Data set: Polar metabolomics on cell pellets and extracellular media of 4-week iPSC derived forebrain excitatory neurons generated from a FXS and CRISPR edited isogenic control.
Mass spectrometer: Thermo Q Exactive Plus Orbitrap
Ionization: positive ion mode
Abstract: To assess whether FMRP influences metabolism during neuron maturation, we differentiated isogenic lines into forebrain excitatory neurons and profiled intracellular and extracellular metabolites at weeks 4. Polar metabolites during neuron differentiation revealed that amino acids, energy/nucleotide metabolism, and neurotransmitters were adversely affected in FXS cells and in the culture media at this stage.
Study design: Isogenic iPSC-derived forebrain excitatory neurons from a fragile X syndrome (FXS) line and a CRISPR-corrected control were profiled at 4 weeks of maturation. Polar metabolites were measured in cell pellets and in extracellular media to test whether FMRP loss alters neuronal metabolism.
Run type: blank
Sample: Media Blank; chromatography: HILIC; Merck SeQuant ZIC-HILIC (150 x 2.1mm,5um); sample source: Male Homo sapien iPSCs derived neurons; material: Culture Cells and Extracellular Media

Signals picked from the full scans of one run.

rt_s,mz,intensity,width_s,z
392,297.080,4.9e5,7,-
392,79.042,4.8e5,31,-
392,253.116,4.3e5,6,-
393,92.037,4.5e5,20,-
393,386.081,2.2e5,13,-
394,390.148,7.3e5,11,-
394,327.158,6.4e5,17,-
394,354.169,6.0e5,17,-
394,81.045,5.0e5,71,-
394,91.030,2.5e5,23,-
396,294.130,5.9e5,14,-
396,109.076,4.0e5,72,-
396,194.048,3.3e5,13,-
397,483.229,8.0e5,10,-
397,142.086,5.7e5,17,-
397,71.072,2.6e5,18,-
397,97.042,2.2e5,25,-
399,70.069,6.1e5,11,-
399,86.061,5.8e5,105,-
399,371.123,4.1e5,7,-
399,116.681,3.9e5,7,-
400,224.112,2.9e5,21,-
401,355.146,8.7e5,13,-
401,278.051,3.0e5,11,-
403,128.071,5.6e5,31,-
403,118.065,5.5e5,16,-
403,136.087,3.6e5,143,-
403,188.071,2.6e5,24,-
404,71.063,7.0e5,17,-
406,257.073,8.5e5,25,-
406,188.101,6.2e5,13,-
406,456.212,2.8e5,21,-
407,95.050,5.3e5,14,-
409,87.092,7.2e5,23,-
409,240.085,3.7e5,16,-
409,169.058,2.2e5,13,-
409,82.066,1.5e5,18,-
410,218.128,7.0e5,10,-
410,218.091,6.3e5,6,-
410,101.071,5.4e5,26,-
